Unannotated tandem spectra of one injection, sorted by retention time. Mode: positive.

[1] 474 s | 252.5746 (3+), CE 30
very strong (>70%): 58.066
strong (30-70%): 140.144
medium (10-30%): 477.437; 365.315; 308.789; 197.117; 98.984; 85.102; 71.086; 57.071
weak (<10%): 692.289; 593.479; 590.869; 511.707; 505.452; 478.444; 309.293; 224.078; 183.926; 141.055; 135.080; 133.637; 126.196; 113.060; 95.085; 92.718; 82.903; 80.591

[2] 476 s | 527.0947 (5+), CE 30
very strong (>70%): 657.318
strong (30-70%): 795.452; 695.896; 658.330; 621.694; 527.092
medium (10-30%): 827.420; 795.952; 760.448; 759.931; 696.890; 696.397; 687.391; 659.390; 629.331; 622.591; 622.356; 622.032; 621.358; 615.695; 604.335; 597.836; 597.586; 529.285; 494.792; 494.541; 466.522; 399.235

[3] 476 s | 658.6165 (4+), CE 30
very strong (>70%): 795.461; 658.617
strong (30-70%): 932.038; 931.531; 827.421; 796.460; 795.951; 760.444; 759.946; 696.400; 695.893; 627.090
medium (10-30%): 932.531; 914.455; 886.452; 859.498; 786.958; 731.920; 731.411; 654.866; 654.614; 654.357; 654.122; 629.334; 626.837; 622.591; 621.355; 528.276

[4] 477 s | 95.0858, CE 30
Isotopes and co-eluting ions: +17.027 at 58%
very strong (>70%): 95.086
strong (30-70%): 67.055
medium (10-30%): 70.082; 55.055

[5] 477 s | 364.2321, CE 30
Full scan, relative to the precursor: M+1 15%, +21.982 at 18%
very strong (>70%): 152.057
strong (30-70%): 115.075; 97.065; 58.066
medium (10-30%): 101.060; 59.045

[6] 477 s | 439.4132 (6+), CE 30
very strong (>70%): 399.234; 270.192
strong (30-70%): 795.954; 795.464; 759.951; 722.896; 696.401; 695.896; 686.879; 657.323; 629.320; 573.328; 539.644; 528.281; 500.286; 466.771; 466.264; 400.236; 371.240; 360.359; 242.198
medium (10-30%): 731.920; 731.413; 673.387; 658.331; 529.285; 235.115; 218.151

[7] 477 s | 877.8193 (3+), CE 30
very strong (>70%): 877.828
strong (30-70%): 872.476; 835.789; 835.468
medium (10-30%): 873.135; 872.821; 872.158; 836.130; 835.125
weak (<10%): 1238.177; 1118.130; 1094.573; 1094.058; 873.480; 871.831; 866.809; 866.471; 852.798; 836.456; 830.113; 829.801; 829.455; 790.445; 762.062; 735.729; 735.407; 730.064; 428.285

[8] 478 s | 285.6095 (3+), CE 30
very strong (>70%): 140.144
medium (10-30%): 603.549; 464.419; 269.138; 251.128; 165.091
weak (<10%): 604.561; 577.544; 576.552; 490.437; 465.419; 371.851; 351.294; 326.292; 302.779; 302.280; 234.807; 223.133; 205.123; 181.124; 153.090; 141.148; 125.060; 123.080; 109.101; 95.086; 84.081; 83.086

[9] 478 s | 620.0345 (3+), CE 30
very strong (>70%): 751.455; 750.948
strong (30-70%): 850.015; 764.961; 756.443; 755.948; 751.966; 743.451; 742.951; 656.921; 330.200; 199.106; 171.114
medium (10-30%): 855.490; 854.997; 850.513; 765.459; 756.957; 742.450; 729.445; 728.941; 714.433; 705.427; 657.417; 621.883; 233.150; 226.119; 132.102

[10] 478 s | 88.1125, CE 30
very strong (>70%): 70.066
medium (10-30%): 72.999
weak (<10%): 72.045; 71.069; 69.071; 68.050; 56.050

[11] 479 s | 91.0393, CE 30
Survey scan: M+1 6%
very strong (>70%): 72.082
strong (30-70%): 59.031
medium (10-30%): 77.041; 73.046
weak (<10%): 70.066

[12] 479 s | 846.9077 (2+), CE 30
very strong (>70%): 129.102
strong (30-70%): 1339.584; 1338.570; 1164.521
medium (10-30%): 1452.675; 1451.678; 1252.557; 1251.556; 1165.496; 355.237; 337.224; 242.148
weak (<10%): 1340.613; 1320.588; 1233.562; 1146.496; 1067.473; 1040.666; 966.434; 837.374; 607.291; 442.262; 329.184; 311.169; 226.674; 197.165; 171.113; 153.103

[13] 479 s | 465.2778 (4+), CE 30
very strong (>70%): 751.455; 621.384; 132.102
strong (30-70%): 765.458; 755.951; 751.969; 750.949; 743.449; 742.934; 706.923; 706.424; 705.926; 705.426; 670.908; 657.421; 656.922; 621.881; 432.603; 226.118; 171.114
medium (10-30%): 756.952; 756.445; 733.934; 715.408; 671.915; 607.376; 438.615; 438.282

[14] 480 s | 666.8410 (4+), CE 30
very strong (>70%): 316.116; 227.067
strong (30-70%): 387.153; 288.118
medium (10-30%): 1090.568; 1090.088; 1081.570; 1033.065; 1032.552; 1016.546; 982.533; 982.030; 939.020; 938.526; 909.522; 909.002; 908.502; 860.479; 773.951; 551.327; 317.115; 258.111; 247.128; 245.076; 217.083; 215.103; 189.088; 187.072

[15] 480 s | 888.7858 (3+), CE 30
very strong (>70%): 316.115
strong (30-70%): 387.152; 227.067
medium (10-30%): 1091.072; 1090.567; 1090.085; 1017.028; 1016.543; 317.115; 288.118; 245.076
weak (<10%): 1546.868; 1216.685; 1140.598; 1140.110; 1139.604; 1033.070; 1032.558; 1017.551; 967.520; 967.003; 959.507; 909.489; 603.332; 502.179; 388.152; 258.110; 217.083

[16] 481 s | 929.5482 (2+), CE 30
very strong (>70%): 929.541
medium (10-30%): 908.041; 907.547; 873.504; 873.015; 330.201
weak (<10%): 1489.817; 1483.890; 999.616; 922.033; 921.531; 921.057; 920.548; 908.536; 874.024; 842.476; 841.989; 756.940; 756.446; 751.459; 750.952; 742.936; 656.907; 369.260; 325.188; 226.118; 199.106; 171.111

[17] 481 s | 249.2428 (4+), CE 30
very strong (>70%): 140.144
medium (10-30%): 576.545; 464.420; 358.845; 358.342; 302.280; 204.137; 161.097
weak (<10%): 906.021; 879.782; 603.561; 577.544; 490.426; 465.425; 463.735; 355.631; 351.294; 325.321; 235.965; 214.116; 213.112; 193.121; 169.087; 163.978; 158.715; 145.967; 141.147; 109.032

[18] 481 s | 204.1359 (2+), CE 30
very strong (>70%): 120.081
strong (30-70%): 84.081
medium (10-30%): 260.196; 243.170; 147.113; 129.102; 86.097
weak (<10%): 261.198; 244.174; 204.137; 197.165; 149.961; 146.961; 132.102; 131.050; 130.106; 128.951; 121.085; 103.055; 101.108; 85.085; 69.071

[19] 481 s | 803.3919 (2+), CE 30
very strong (>70%): 129.103
strong (30-70%): 1252.555; 1251.548; 1077.493
medium (10-30%): 1365.634; 1364.637; 1253.568; 1164.520; 1078.500; 355.236; 337.223; 242.148
weak (<10%): 1366.638; 1234.508; 1233.521; 1166.527; 1165.545; 1079.482; 750.347; 746.869; 520.255; 329.184; 327.238; 311.174; 240.134; 197.165; 171.113; 130.106

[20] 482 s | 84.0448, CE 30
very strong (>70%): 84.045
medium (10-30%): 56.050
weak (<10%): 71.953; 67.055; 56.966; 55.055

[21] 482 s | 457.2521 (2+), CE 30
very strong (>70%): 86.097
strong (30-70%): 213.159; 185.164; 70.066
medium (10-30%): 356.191; 346.162; 243.109; 242.152; 171.113; 148.060; 72.082
weak (<10%): 691.305; 568.348; 404.037; 365.533; 341.219; 328.150; 249.107; 226.083; 212.103; 199.106; 186.167; 166.820; 130.051; 102.055; 84.045; 74.061; 71.041

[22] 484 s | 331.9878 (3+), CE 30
very strong (>70%): 140.144
medium (10-30%): 715.674; 603.551; 427.916; 371.852
weak (<10%): 743.685; 742.692; 741.693; 717.689; 716.690; 629.574; 604.563; 576.543; 464.420; 428.413; 372.348; 371.355; 315.291; 299.276; 227.128; 173.129; 169.085; 141.147; 117.074; 98.985; 95.017; 84.081; 70.436

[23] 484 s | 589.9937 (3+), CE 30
very strong (>70%): 129.102
strong (30-70%): 223.073; 166.053; 159.076
medium (10-30%): 1214.393; 1158.669; 789.813; 636.036; 557.356; 486.973; 341.775; 336.158; 230.151

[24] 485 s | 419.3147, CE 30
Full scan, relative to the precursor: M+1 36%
very strong (>70%): 149.023; 71.086
strong (30-70%): 85.102; 57.071
weak (<10%): 395.233; 169.085; 167.033; 150.027; 127.149; 86.097; 76.957; 72.090; 65.988; 58.074

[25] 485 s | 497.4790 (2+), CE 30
very strong (>70%): 140.144
medium (10-30%): 855.810; 854.815; 742.685
weak (<10%): 743.686; 741.689; 716.687; 715.669; 652.554; 604.561; 603.547; 497.475; 451.699; 441.918; 441.416; 185.653; 141.147; 124.246; 120.081; 90.498; 84.081; 72.862

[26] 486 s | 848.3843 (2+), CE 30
very strong (>70%): 944.444; 716.340
strong (30-70%): 1372.646; 1301.590; 1273.595; 1117.487; 1116.500; 829.430; 296.125; 279.096; 262.072
medium (10-30%): 1373.660; 1302.564; 1274.581; 1173.511; 1001.467; 945.469; 830.431; 717.338; 288.082; 237.086; 217.137; 216.063; 214.119; 186.088; 182.080; 173.055; 136.075

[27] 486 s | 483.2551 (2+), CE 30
very strong (>70%): 136.076
medium (10-30%): 715.415; 691.391; 671.337; 620.314; 521.247; 296.662; 247.131; 223.108; 132.102; 86.097; 72.081
weak (<10%): 866.955; 834.394; 803.440; 802.447; 719.388; 645.699; 593.314; 585.309; 584.317; 415.989; 261.126; 225.225; 201.123; 119.050; 97.921; 72.862

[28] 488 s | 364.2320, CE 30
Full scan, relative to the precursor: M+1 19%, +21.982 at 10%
very strong (>70%): 169.085; 152.057; 115.075; 58.066
strong (30-70%): 346.388; 163.815; 140.143; 123.080; 103.123; 101.060; 97.065

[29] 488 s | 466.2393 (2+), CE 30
very strong (>70%): 86.097
strong (30-70%): 243.134; 132.102; 102.055; 84.081
medium (10-30%): 540.241; 197.128
weak (<10%): 688.384; 653.329; 635.307; 625.326; 551.278; 541.240; 501.232; 483.224; 428.252; 354.178; 337.149; 226.083; 195.112; 149.023; 130.051; 129.102; 87.101; 85.102; 72.082; 71.086; 70.012

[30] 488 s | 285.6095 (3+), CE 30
very strong (>70%): 140.144
medium (10-30%): 603.549; 576.544; 464.418
weak (<10%): 604.561; 602.564; 577.544; 490.437; 465.418; 371.851; 358.839; 358.343; 351.301; 325.282; 302.784; 302.279; 269.137; 267.981; 251.129; 245.722; 223.133; 211.096; 165.090; 141.147; 109.101; 84.081; 71.847; 67.959

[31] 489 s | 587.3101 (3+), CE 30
very strong (>70%): 1116.643; 1017.559; 889.464; 614.335; 290.100; 129.101
strong (30-70%): 1244.690; 1018.576; 949.117; 871.476; 780.424; 760.428; 736.904; 647.336; 543.096; 518.313; 307.792; 238.034

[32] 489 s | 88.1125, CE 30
very strong (>70%): 70.066
weak (<10%): 72.999; 72.045; 69.071; 68.050; 56.050

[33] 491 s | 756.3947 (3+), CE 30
very strong (>70%): 185.129
strong (30-70%): 284.198; 276.134; 216.133; 157.134
medium (10-30%): 448.277; 335.190; 257.161; 248.159; 247.142; 240.134; 239.149; 219.150; 165.101
weak (<10%): 1580.771; 1418.678; 1346.685; 1161.555; 1046.517; 737.397; 666.350; 549.331; 474.234; 375.206; 278.112; 277.138; 198.124; 171.111

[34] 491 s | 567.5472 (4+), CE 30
very strong (>70%): 216.136; 185.129; 157.134
strong (30-70%): 1589.751; 276.135; 248.162; 239.153; 165.103
medium (10-30%): 1589.631; 754.634; 586.250; 187.142; 171.113

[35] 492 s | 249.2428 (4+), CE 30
very strong (>70%): 140.144
medium (10-30%): 576.548; 464.418; 358.342; 302.279
weak (<10%): 603.549; 602.564; 577.544; 490.437; 465.425; 372.355; 358.847; 351.301; 325.282; 315.291; 302.784; 245.722; 231.125; 213.112; 204.137; 175.096; 161.097; 157.085; 145.967; 141.147; 95.086; 83.087; 70.681

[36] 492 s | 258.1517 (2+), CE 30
very strong (>70%): 120.081
medium (10-30%): 269.162; 237.135; 166.061; 110.072; 86.097; 69.514
weak (<10%): 368.232; 251.151; 229.926; 220.107; 211.180; 209.140; 194.154; 193.124; 151.149; 143.117; 121.085; 119.085; 113.060; 109.101; 103.054; 101.060; 97.065; 95.086; 93.070; 73.040; 72.081

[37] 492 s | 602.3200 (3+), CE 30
very strong (>70%): 129.103
strong (30-70%): 520.244; 315.168
medium (10-30%): 784.451; 685.396; 277.121; 240.131; 226.154; 130.106
weak (<10%): 503.218; 276.169; 275.366; 266.119; 249.121; 221.514; 166.598; 161.783; 135.667

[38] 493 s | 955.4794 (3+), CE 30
very strong (>70%): 316.115
strong (30-70%): 387.153
medium (10-30%): 1190.621; 1190.116; 317.115; 288.118; 245.076; 227.066
weak (<10%): 1301.721; 1275.660; 1275.185; 1240.121; 1239.666; 1191.599; 1191.131; 1133.102; 1132.596; 1082.583; 1017.067; 1016.544; 967.517; 931.506; 486.220; 388.153; 286.106; 258.110; 217.082; 201.087

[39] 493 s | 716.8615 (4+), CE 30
very strong (>70%): 316.116; 227.066
strong (30-70%): 387.154
medium (10-30%): 1191.131; 1190.625; 1190.118; 1133.102; 1083.090; 1082.583; 1082.076; 1038.567; 1017.036; 931.533; 317.115; 298.107; 288.118; 286.106; 258.106; 245.076; 241.083; 217.082; 215.103; 201.087
weak (<10%): 1441.762; 1039.075; 909.002; 304.117; 228.069

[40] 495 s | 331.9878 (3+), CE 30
very strong (>70%): 140.144
medium (10-30%): 715.673; 603.549; 427.916
weak (<10%): 743.685; 742.694; 741.692; 717.689; 716.690; 630.565; 629.576; 604.562; 576.546; 490.434; 464.418; 428.916; 428.412; 372.348; 371.851; 371.348; 315.291; 299.277; 209.117; 169.085; 167.107; 141.147; 98.985; 84.081

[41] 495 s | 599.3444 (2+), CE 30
very strong (>70%): 129.102
strong (30-70%): 209.092; 84.081
medium (10-30%): 372.191; 371.226; 370.244; 339.200; 260.195; 243.145; 240.134; 239.148; 226.118; 86.097
weak (<10%): 810.440; 583.273; 582.299; 496.236; 467.298; 454.232; 388.255; 354.178; 337.154; 257.161; 211.143; 198.124; 184.110; 183.150; 101.072

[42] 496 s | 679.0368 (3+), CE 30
very strong (>70%): 217.119
strong (30-70%): 778.402
medium (10-30%): 1093.647; 865.407; 847.415; 803.439; 794.444; 683.019; 673.918; 667.313; 647.352; 518.986; 433.211; 415.201; 358.214; 301.389; 211.145; 183.150
weak (<10%): 364.013

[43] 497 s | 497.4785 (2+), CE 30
very strong (>70%): 140.144
strong (30-70%): 854.816
medium (10-30%): 855.813; 743.694; 742.691; 497.476
weak (<10%): 881.815; 880.822; 856.828; 788.867; 741.689; 716.687; 715.673; 629.575; 604.561; 603.547; 591.127; 556.122; 442.421; 441.918; 441.413; 391.938; 384.860; 318.146; 197.902; 141.147; 125.855; 84.081

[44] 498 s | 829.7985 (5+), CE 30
very strong (>70%): 316.116
strong (30-70%): 387.153
medium (10-30%): 388.153; 317.113; 288.118
weak (<10%): 1186.621; 1176.911; 1171.569; 1147.896; 1144.253; 1129.241; 1115.900; 1115.546; 1115.228; 1109.213; 1096.878; 1096.568; 1058.858; 1058.205; 1043.537; 1036.190; 1035.526; 1035.179; 1034.831; 1002.519; 1002.188; 369.139; 298.102

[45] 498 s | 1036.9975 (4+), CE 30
very strong (>70%): 316.115
strong (30-70%): 387.153
medium (10-30%): 388.151; 317.115; 288.118
weak (<10%): 1672.828; 1502.771; 1488.726; 1248.614; 1215.597; 1210.588; 1210.269; 1209.909; 1209.590; 1177.562; 1177.256; 1176.911; 1171.568; 1170.542; 1153.524; 1115.546; 1017.036; 1016.544; 658.299; 657.289; 640.271; 486.220; 369.139

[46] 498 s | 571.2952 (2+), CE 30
very strong (>70%): 201.122
strong (30-70%): 743.364; 628.335; 442.279; 300.157; 229.118
medium (10-30%): 913.472; 842.437; 744.365; 143.117; 86.097
weak (<10%): 914.471; 843.428; 629.350; 443.278; 425.249; 382.245; 301.156; 286.138; 232.141; 230.121; 211.143; 202.127; 183.150; 175.118; 171.113; 156.102; 88.040

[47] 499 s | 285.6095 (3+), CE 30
very strong (>70%): 140.144
medium (10-30%): 603.552; 464.417; 141.147; 69.792
weak (<10%): 604.561; 577.544; 576.545; 490.426; 465.416; 371.851; 325.282; 302.779; 302.280; 269.137; 256.494; 251.129; 250.169; 245.722; 233.117; 178.038; 152.380; 139.076; 113.060; 95.675; 89.598; 83.086; 62.325

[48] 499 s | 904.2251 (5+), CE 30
very strong (>70%): 316.115
strong (30-70%): 387.154
medium (10-30%): 1145.576; 388.153; 317.115
weak (<10%): 1333.287; 1295.596; 1257.914; 1186.893; 1177.256; 1154.230; 486.220; 373.133; 365.725; 309.118

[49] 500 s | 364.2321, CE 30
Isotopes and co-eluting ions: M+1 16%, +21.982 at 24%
very strong (>70%): 152.057
strong (30-70%): 169.085; 115.075; 109.065; 97.065; 72.014; 58.066
medium (10-30%): 343.810; 214.839; 155.080; 69.960

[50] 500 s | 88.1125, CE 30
very strong (>70%): 70.066
weak (<10%): 72.999; 72.082; 70.962; 69.071; 60.081; 56.050

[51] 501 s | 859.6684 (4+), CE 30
very strong (>70%): 316.116
strong (30-70%): 387.153
medium (10-30%): 1246.568; 1216.643; 1160.616; 1160.092; 1159.620; 1117.524; 1019.434; 1018.452; 1017.528; 1017.205; 984.815; 984.486; 984.162; 946.158; 920.389; 919.380; 790.339; 661.289; 317.116; 288.118; 245.077
weak (<10%): 1375.642; 1374.626; 1247.569; 1217.126; 286.106

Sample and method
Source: Homo sapiens
MS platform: Agilent 6545 QTOF
Preparation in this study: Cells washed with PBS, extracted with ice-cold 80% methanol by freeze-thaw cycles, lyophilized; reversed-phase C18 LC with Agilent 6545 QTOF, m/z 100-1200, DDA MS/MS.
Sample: extract: 80% methanol; material: breast cancer cells; strain: MDA-MB-231; genotype: KDM2B knockdown (shKDM2B); chromatography: Reversed phase; Agilent InfityLab Poroshell 120 SB-C18 (100 x 2.1mm, 2.7um)
Data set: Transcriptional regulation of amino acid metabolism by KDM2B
